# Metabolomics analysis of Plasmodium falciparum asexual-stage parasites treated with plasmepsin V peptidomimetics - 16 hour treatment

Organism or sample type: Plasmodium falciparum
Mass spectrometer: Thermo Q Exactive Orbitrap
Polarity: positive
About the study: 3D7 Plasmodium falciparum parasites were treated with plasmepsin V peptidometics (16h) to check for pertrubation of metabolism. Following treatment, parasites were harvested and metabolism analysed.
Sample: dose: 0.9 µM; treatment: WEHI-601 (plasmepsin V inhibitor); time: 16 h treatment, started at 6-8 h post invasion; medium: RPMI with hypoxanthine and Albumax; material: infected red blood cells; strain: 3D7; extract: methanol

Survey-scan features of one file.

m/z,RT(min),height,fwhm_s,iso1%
1220.719,8.94,8.1e4,50,-
236.922,8.94,3.6e4,11,-
156.077,8.96,3.7e4,18,-
678.149,8.96,3.4e4,11,-
100.112,8.97,9.6e4,39,-
1105.736,8.97,7.1e4,42,-
843.804,8.99,6.5e4,6,-
559.856,9.00,6.8e4,10,-
414.234,9.00,5.7e4,15,-
1231.707,9.00,4.2e4,8,-
340.314,9.00,3.3e4,9,-
332.257,9.02,5.2e4,5,-
1000.276,9.02,3.3e4,11,-
675.339,9.03,5.0e4,10,-
464.835,9.03,4.4e4,7,-
619.184,9.03,3.7e4,17,-
1011.266,9.05,4.6e4,49,-
759.319,9.07,6.6e4,21,-
1242.700,9.07,4.2e4,33,-
348.773,9.07,4.0e4,6,-
1095.248,9.07,3.7e4,21,-
957.784,9.08,1.1e5,20,-
212.033,9.08,8.9e4,78,-
274.122,9.08,8.6e4,11,-
252.133,9.08,7.5e4,14,-
340.328,9.08,7.3e4,9,-
212.129,9.08,6.2e4,10,-
236.073,9.08,6.0e4,21,-
495.883,9.08,4.8e4,14,-
372.248,9.08,4.2e4,6,-
453.258,9.08,3.9e4,8,-
128.943,9.08,3.3e4,14,-
215.048,9.10,8.4e4,13,-
612.836,9.10,7.5e4,6,-
462.850,9.10,6.3e4,16,-
374.236,9.10,4.2e4,4,-
296.051,9.11,3.8e4,14,-
207.124,9.11,3.3e4,8,-
592.833,9.13,7.3e4,5,-
1083.753,9.13,6.8e4,17,-
435.854,9.13,5.3e4,14,-
363.244,9.13,4.2e4,6,-
475.873,9.13,4.1e4,23,-
1136.739,9.15,1.0e5,33,-
100.112,9.15,1.0e5,20,-
843.301,9.15,5.7e4,28,-
832.311,9.15,5.2e4,23,-
185.042,9.15,4.8e4,13,-
581.836,9.15,4.5e4,7,-
128.963,9.15,4.1e4,11,-
958.282,9.15,3.8e4,6,-
844.774,9.15,3.5e4,10,-
811.801,9.16,1.0e5,37,-
340.302,9.16,7.2e4,15,-
517.864,9.16,5.1e4,10,-
1147.727,9.16,4.6e4,7,-
163.133,9.16,3.8e4,24,-
95.060,9.16,3.4e4,18,-
462.348,9.18,1.1e5,15,-
227.199,9.18,5.3e4,8,-
969.274,9.18,4.8e4,16,-
1022.257,9.18,3.8e4,7,-
917.765,9.18,3.7e4,14,-
235.136,9.18,3.5e4,23,-
373.233,9.19,1.7e5,66,-
927.785,9.19,3.9e4,7,-
833.780,9.19,3.8e4,7,-
674.837,9.21,1.7e5,122,-
1041.765,9.21,7.2e4,16,-
1032.750,9.21,6.0e4,11,-
310.243,9.21,4.5e4,14,-
304.248,9.21,3.6e4,11,-
643.837,9.24,1.2e5,33,-
769.810,9.24,1.1e5,55,-
210.133,9.26,1.3e5,18,-
298.151,9.26,4.1e4,17,-
727.818,9.27,1.1e5,85,-
243.041,9.27,5.4e4,9,-
340.180,9.27,5.0e4,5,-
874.304,9.27,3.9e4,9,-
843.803,9.27,3.6e4,12,-
705.837,9.29,1.7e5,92,-
663.847,9.29,1.4e5,124,-
706.337,9.29,4.4e4,5,-
118.122,9.29,4.1e4,8,-
539.847,9.29,4.0e4,8,-
160.097,9.29,4.0e4,12,-
128.935,9.29,3.4e4,6,-
462.850,9.30,6.6e4,10,-
1158.718,9.30,5.9e4,15,-
475.873,9.30,4.1e4,6,-
1053.257,9.30,4.0e4,18,-
326.280,9.30,4.0e4,15,-
747.829,9.32,1.5e5,76,-
927.288,9.32,6.1e4,6,-
1125.743,9.32,5.4e4,7,-
885.796,9.32,5.3e4,8,-
259.165,9.32,3.9e4,18,-
249.205,9.32,3.8e4,39,-
915.792,9.34,1.0e5,38,-
